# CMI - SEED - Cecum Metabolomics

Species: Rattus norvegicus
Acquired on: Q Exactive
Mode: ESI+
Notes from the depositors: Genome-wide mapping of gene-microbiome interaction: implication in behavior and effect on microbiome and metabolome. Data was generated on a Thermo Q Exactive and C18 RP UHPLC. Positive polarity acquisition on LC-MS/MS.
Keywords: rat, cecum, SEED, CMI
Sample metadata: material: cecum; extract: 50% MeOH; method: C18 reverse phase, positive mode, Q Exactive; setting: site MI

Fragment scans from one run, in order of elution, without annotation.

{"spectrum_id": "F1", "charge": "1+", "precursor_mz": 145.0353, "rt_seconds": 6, "mz": [122.0192,84.9598,121.9662,97.0077,126.9553], "rel_int": [100,17,11,6,2]}

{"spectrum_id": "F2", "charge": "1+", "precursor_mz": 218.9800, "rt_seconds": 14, "mz": [218.9836,190.9886,200.9728,134.9987,84.9598,191.9894,162.9938,172.9781,201.9743,84.0808,177.0608,159.0500,153.0092,130.0863], "rel_int": [100,18,17,3,3,3,3,3,3,2,2,2,1,1]}

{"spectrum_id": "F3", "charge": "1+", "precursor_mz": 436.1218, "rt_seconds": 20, "mz": [436.1219,231.1089,199.0519,56.8968,304.0640,223.8399,84.0809,65.0424], "rel_int": [100,7,6,5,5,5,5,4]}

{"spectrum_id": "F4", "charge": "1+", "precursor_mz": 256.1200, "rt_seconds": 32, "mz": [84.0810,210.1124,70.0654,140.0690,156.0659,110.0715,164.0702,110.0594], "rel_int": [100,91,47,46,44,34,29,26]}

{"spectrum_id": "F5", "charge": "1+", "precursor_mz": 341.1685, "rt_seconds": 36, "mz": [341.1693,323.1563,230.7962,110.0714,145.1565,70.0654,297.3616,148.8433,236.9392,84.0808,215.8614,101.9296], "rel_int": [100,11,9,8,8,8,8,7,7,7,7,7]}

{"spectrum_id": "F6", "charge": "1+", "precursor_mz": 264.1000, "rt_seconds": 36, "mz": [182.1289,264.1018,163.0878,190.8067,246.0742,77.9100,55.0549,84.0406,57.9942], "rel_int": [100,44,5,5,5,4,4,4,4]}

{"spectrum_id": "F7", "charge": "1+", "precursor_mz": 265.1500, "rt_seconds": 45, "mz": [165.1026,182.1288,105.0700,141.9592,93.0303], "rel_int": [100,81,49,39,38]}

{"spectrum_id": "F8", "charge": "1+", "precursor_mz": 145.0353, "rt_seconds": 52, "mz": [122.0192,84.9598,118.0650,121.9660,97.0077,104.0086], "rel_int": [100,16,13,12,6,2]}

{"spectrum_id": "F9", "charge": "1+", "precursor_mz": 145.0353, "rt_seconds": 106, "mz": [122.0192,84.9598,121.9662,97.0076,102.9706], "rel_int": [100,14,11,8,4]}

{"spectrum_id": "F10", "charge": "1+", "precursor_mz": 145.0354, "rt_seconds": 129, "mz": [122.0192,121.9663,84.9598,97.0076,62.9295], "rel_int": [100,16,10,8,3]}

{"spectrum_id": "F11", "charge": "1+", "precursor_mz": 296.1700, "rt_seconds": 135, "mz": [182.1288,296.1708,114.0666,232.9295,273.2631,155.8313,102.8630,78.9843], "rel_int": [100,88,41,11,7,7,6,6]}

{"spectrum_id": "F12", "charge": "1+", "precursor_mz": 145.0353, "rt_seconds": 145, "mz": [122.0192,121.9662,84.9597,97.0074,62.9296,104.0089,103.9559,128.0499,78.9974], "rel_int": [100,17,9,7,3,3,3,3,2]}
